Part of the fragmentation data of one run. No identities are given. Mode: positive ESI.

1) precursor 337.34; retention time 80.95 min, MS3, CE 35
strong (>30%): 123.0665 163.1671 175.0553 263.3381 319.3544
medium (5-30%): 119.0397 120.9999 132.9815 135.0139 137.0242 145.0193 146.9171 160.9767 177.1184 189.1182 203.3368 245.2951 249.0733

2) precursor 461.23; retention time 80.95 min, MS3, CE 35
strong (>30%): 263.1877 264.1732 306.5104 417.2578 418.1540
medium (5-30%): 154.9509 245.7240 260.4958 292.2355 293.0568 307.5136 319.2372 321.3562 338.2775 362.2875 363.4625 443.4090 444.3397

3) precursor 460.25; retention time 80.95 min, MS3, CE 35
strong (>30%): 263.2567 306.3177 417.2876
medium (5-30%): 154.9120 245.2357 277.4715 306.9971 337.4503 442.3376
weak (<5%): 146.9528 149.0410 165.1188 259.2394 289.1892 321.2132 362.2326 375.2271 443.2840

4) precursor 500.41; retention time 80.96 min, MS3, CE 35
strong (>30%): 441.2489
medium (5-30%): 442.3288
weak (<5%): 162.9312 317.3452

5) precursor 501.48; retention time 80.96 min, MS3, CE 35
strong (>30%): 442.3365
medium (5-30%): 441.3220
weak (<5%): 163.1042 306.4793 318.4835

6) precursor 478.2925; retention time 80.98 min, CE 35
strong (>30%): 337.3168 460.2494
weak (<5%): 263.2842 417.2589

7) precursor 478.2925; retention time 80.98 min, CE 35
strong (>30%): 337.3368 338.4083 460.2730 461.2153
medium (5-30%): 417.2473
weak (<5%): 263.2171

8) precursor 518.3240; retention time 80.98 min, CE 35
strong (>30%): 500.3820
medium (5-30%): 183.9848 501.3782

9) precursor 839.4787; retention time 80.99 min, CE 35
strong (>30%): 423.2563 581.4564
medium (5-30%): 351.2991 405.2855 574.9417 580.8300 594.4362 599.4377 613.6534 641.4426 655.5932 658.8792 691.3233 730.5541 779.5587 781.8478 820.9168 821.6432

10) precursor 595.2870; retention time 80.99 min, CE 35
strong (>30%): 335.3787 577.4014
medium (5-30%): 260.1750 317.2734 331.1725 478.3230 479.3401 480.4869 507.5685 526.7657 559.3686 576.6435 578.5910 584.2917
weak (<5%): 393.7818 482.4468 575.1280 586.4833

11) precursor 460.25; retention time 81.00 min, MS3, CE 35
strong (>30%): 245.2976 263.2211 306.3212 417.1626
medium (5-30%): 155.0089 164.8357 277.3307 348.6874 442.4198
weak (<5%): 147.0153 148.9080 154.2923 173.0043 289.3931 337.2763 361.2728 431.3711 443.4825

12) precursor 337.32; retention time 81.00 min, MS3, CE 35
strong (>30%): 119.0435 121.1224 123.0450 133.0615 134.9452 137.0834 147.0964 161.1214 171.2174 175.0793 189.2664 193.0314 221.1950 245.2685 249.4047 263.2345 301.4000 319.3524

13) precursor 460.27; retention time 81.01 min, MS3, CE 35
strong (>30%): 263.2930 417.2682
medium (5-30%): 165.0142 219.2809 245.2089 277.3746 306.2950 337.3477 362.6251 442.3565
weak (<5%): 135.0570 163.3968 193.4264 288.2152 289.3957 292.9562 324.3329 387.3754

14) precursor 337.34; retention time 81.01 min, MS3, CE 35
strong (>30%): 104.9874 133.1401 135.0751 161.0450 163.2372 174.9888 177.1428 245.3262 263.1949 319.3659
medium (5-30%): 109.0838 120.8509 122.8386 149.0839 167.0856 189.2842 277.0519 283.5753

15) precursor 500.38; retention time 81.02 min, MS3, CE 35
strong (>30%): 441.2943
medium (5-30%): 442.3789
weak (<5%): 162.9833

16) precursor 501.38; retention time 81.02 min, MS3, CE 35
strong (>30%): 442.2923
medium (5-30%): 441.1759
weak (<5%): 199.9578

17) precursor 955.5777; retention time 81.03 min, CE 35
strong (>30%): 478.2053
medium (5-30%): 337.3105 460.3267
weak (<5%): 664.6950 937.0778 939.7905

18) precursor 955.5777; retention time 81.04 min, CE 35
strong (>30%): 478.2460 479.3187
medium (5-30%): 337.1485 460.1799 460.9915 477.5289 564.3217 605.0126 740.5858 742.5771 869.7310 894.8796 938.8546
weak (<5%): 481.1324

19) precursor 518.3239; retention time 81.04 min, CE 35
strong (>30%): 500.4216 501.4748
medium (5-30%): 184.1029

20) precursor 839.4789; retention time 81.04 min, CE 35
strong (>30%): 423.4097 581.3832
medium (5-30%): 261.3034 271.2466 363.3201 405.0413 501.5716 559.2979 595.9116 599.2346 668.9519 778.4995 788.1240
weak (<5%): 321.0725 558.2570 594.8920 679.4605 822.8994

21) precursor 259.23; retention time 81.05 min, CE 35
strong (>30%): 241.1628
medium (5-30%): 112.8652 156.9524 165.0401 201.0638 217.2399 231.0745 247.1618
weak (<5%): 191.1569 213.1611

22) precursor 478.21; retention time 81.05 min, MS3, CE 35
strong (>30%): 337.3304 460.3189
medium (5-30%): 417.3166
weak (<5%): 155.2186 245.4557

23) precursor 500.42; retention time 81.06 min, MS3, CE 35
strong (>30%): 441.4035
medium (5-30%): 442.3796
weak (<5%): 261.1811 306.4363

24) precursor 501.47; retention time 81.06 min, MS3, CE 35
strong (>30%): 441.6618 442.3356
weak (<5%): 162.9467 174.2167 175.0336 483.3643

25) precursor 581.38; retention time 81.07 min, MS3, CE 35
strong (>30%): 405.4850
medium (5-30%): 191.2450 213.2764 215.2870 243.2559 285.2081 295.3894 307.2452 322.9794 351.3936 361.5309 364.8212 403.3619 407.8877 418.9608 423.3348 500.6912 533.3813

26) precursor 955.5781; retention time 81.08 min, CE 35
strong (>30%): 478.3279
medium (5-30%): 460.2723 701.7221 898.5268
weak (<5%): 329.3992 337.3662 348.3950 586.5758 727.4912 757.5462 820.0942 824.9150 893.8321 901.5715 937.2341

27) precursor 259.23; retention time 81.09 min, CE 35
strong (>30%): 231.1257 241.1551
medium (5-30%): 100.0396 126.9174 142.1157 184.8327 203.2051 213.1228 214.0494 217.2679 242.2593
weak (<5%): 86.0627 166.1705 212.2604 223.2394

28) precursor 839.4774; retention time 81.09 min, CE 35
strong (>30%): 423.3536 581.3493
medium (5-30%): 405.3637 577.5283 599.2870 613.5494 641.3401 659.1384 664.3763 716.5937 720.0623 807.6149 820.6388
weak (<5%): 389.0872 421.9802 463.4413 573.6439 637.6158

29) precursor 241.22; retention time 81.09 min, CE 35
strong (>30%): 223.1248
medium (5-30%): 157.1001 171.0909 205.2454
weak (<5%): 143.0631 185.0862

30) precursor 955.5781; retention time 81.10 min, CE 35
strong (>30%): 478.2181 479.2888
medium (5-30%): 461.4862 477.5823 496.5021 599.4298 674.6096 729.6109 817.4234 841.6472 849.9542 863.6774 907.3193 921.8781 928.7591 929.5492 938.5066 939.5991

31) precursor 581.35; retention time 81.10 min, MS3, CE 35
strong (>30%): 185.1309 189.1040 257.2496 267.5748 269.3845 281.2299 295.2226 297.5256 365.3182 403.4655 405.0046 421.4598 445.3750 457.4592 487.6989
medium (5-30%): 391.3419 517.2923 523.5039

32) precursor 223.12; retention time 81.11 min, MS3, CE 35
strong (>30%): 205.2193
medium (5-30%): 149.1410
weak (<5%): 95.0610 109.1306 123.0219 124.9170 135.1350 163.1116

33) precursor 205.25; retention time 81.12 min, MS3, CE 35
strong (>30%): 120.9409 135.0617 149.0884 163.0776
medium (5-30%): 81.0816 94.8672 96.9588 107.0494 108.9973 122.9026 136.9443 177.2454

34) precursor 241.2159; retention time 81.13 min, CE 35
strong (>30%): 223.1650
medium (5-30%): 157.0418 171.0910 185.1251 205.1649
weak (<5%): 143.0624

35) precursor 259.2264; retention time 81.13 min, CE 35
strong (>30%): 99.9992 211.1379 213.1187 217.1267 228.7885 231.0867 235.7587 241.1244 242.0546
medium (5-30%): 118.0120 149.0194 162.0846 171.8547 186.1101 197.9630 198.9784 200.7899

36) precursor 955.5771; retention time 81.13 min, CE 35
strong (>30%): 478.1918
medium (5-30%): 337.2944 460.3146 511.1567 727.4129 790.4971 833.2292 869.9079 903.7598
weak (<5%): 677.4545 726.5443 832.4742 866.9442 897.5095 911.5883 937.3743 938.3829 939.5022

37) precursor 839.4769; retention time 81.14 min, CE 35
strong (>30%): 423.3712 424.4874 581.2411 582.3300 613.7408 796.8486
medium (5-30%): 406.2394 483.2680 502.2333 599.4772 600.2744 614.6625 714.7844 723.6478 775.1649 798.9676 803.9429 822.8144

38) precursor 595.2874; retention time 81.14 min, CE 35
strong (>30%): 335.4159 577.1707
medium (5-30%): 183.0429 184.1307 303.1295 336.9944 368.8730 407.9819 448.4351 449.4480 475.2590 478.6706 509.4797 536.0099 571.0812 579.5070 586.2503
weak (<5%): 322.3785

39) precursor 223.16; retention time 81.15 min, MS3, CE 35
strong (>30%): 205.1392
medium (5-30%): 109.0037 135.0743 149.1312
weak (<5%): 95.0134 123.0071 151.0399 163.0368

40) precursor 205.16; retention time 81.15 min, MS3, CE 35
strong (>30%): 123.0967 135.0905 149.0249 163.1007
medium (5-30%): 81.2614 93.0797 95.0202 106.8023 109.0828 121.0630 177.0398
weak (<5%): 111.0985

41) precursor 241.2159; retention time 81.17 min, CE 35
strong (>30%): 223.1307
medium (5-30%): 157.0116 171.0781 185.1089 205.2148
weak (<5%): 128.9926 142.9671 199.1295

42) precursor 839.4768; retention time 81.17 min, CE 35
strong (>30%): 423.3254 424.3657 581.3536 582.4359
medium (5-30%): 405.3622 419.2972 466.4150 483.1830 517.4956 596.3781 599.6458 613.7710 647.3998 658.6317 752.4027 775.0026 803.4882 821.6494

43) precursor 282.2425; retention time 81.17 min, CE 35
strong (>30%): 136.0101
medium (5-30%): 80.9731 108.8808 149.1362 150.1642 150.9965 169.8355 176.1344 222.2837 224.0262 226.2021 238.1664 241.1719 253.2454 254.2336 259.1828 265.2794 273.1898

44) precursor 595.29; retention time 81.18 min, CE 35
strong (>30%): 335.2490 576.7679 577.5228
medium (5-30%): 261.0805 303.3077 317.1993 331.0739 366.4482 426.3100 430.4193 478.3779 504.2977 524.3125 555.8760 559.3713
weak (<5%): 423.2144 487.7023 562.5921

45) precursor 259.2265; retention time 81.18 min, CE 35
strong (>30%): 242.0608 243.1025
medium (5-30%): 136.0670 200.0513 218.1276 219.0457

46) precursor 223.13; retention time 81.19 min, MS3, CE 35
strong (>30%): 205.2271
medium (5-30%): 135.0640 149.0935
weak (<5%): 95.0213 109.0235 121.0285 123.0585 163.1368

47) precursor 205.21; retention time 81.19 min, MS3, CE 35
strong (>30%): 135.0865 149.0250 163.1661
medium (5-30%): 95.2758 107.0173 109.0775 110.9193 121.0180 122.9375 125.0398 177.0114
weak (<5%): 93.0266 97.2085 137.1893

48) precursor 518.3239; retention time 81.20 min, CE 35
strong (>30%): 500.4067
medium (5-30%): 184.0517

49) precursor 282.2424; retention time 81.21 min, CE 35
strong (>30%): 136.0593 246.1575 264.1069
medium (5-30%): 130.0163 171.9718 182.1210 186.9512 223.1100 229.2082 241.2355 249.9764 251.2611 254.1041

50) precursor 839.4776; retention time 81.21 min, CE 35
strong (>30%): 406.4452 424.2471 581.3922 582.4505 743.5875 790.6220 830.9809
medium (5-30%): 405.7106 423.0898 460.0265 537.5741 605.1966 614.8422 753.8730 776.5478 779.1251 821.9485 822.8661

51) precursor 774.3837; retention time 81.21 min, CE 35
strong (>30%): 365.1849 512.2212
medium (5-30%): 263.2167 337.1322 347.2191 410.2986
weak (<5%): 494.1811 609.2881 633.5439 713.3832 756.3282

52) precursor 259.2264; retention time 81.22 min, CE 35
strong (>30%): 147.1464 242.1403 243.1655
medium (5-30%): 170.8461 185.1323 214.0515 224.1188 228.8990 230.2588 232.1592
weak (<5%): 94.9165 175.9178 245.0533

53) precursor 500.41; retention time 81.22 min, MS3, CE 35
strong (>30%): 441.3662

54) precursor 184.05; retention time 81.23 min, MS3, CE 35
strong (>30%): 85.9462 124.9582
medium (5-30%): 60.1080 166.0406

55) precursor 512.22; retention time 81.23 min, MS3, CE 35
strong (>30%): 365.1820
medium (5-30%): 337.1386 494.2761
weak (<5%): 347.1105 484.2790

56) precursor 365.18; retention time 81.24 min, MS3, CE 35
strong (>30%): 337.2065
weak (<5%): 189.8618

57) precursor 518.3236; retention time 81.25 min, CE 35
strong (>30%): 500.3763
medium (5-30%): 183.9968

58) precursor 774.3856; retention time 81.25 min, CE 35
strong (>30%): 365.2088 512.2495
medium (5-30%): 337.2283 347.2369 410.3446
weak (<5%): 263.2472 321.2359 494.0101 557.0676 756.5963

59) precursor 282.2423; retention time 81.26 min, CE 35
strong (>30%): 136.0425 264.1091
medium (5-30%): 109.1420 163.2025 182.7773 198.2229 204.0626 204.9396 223.0473 225.9319 226.8620 236.2221 238.7879 240.2792 240.8841 258.7976 264.7767 273.1093

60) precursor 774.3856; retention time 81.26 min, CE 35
strong (>30%): 512.2114 513.2817
medium (5-30%): 337.2618 365.1508 366.1369 410.2127 411.2859
weak (<5%): 263.2072 338.2615 347.2170 494.2791 495.2906 756.5254 757.6539

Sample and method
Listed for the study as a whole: food metagenome, blank sample
Mass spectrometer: LTQ-FT (Thermo Fisher Scientific)
Run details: food: Natto; organism: food metagenome
Study: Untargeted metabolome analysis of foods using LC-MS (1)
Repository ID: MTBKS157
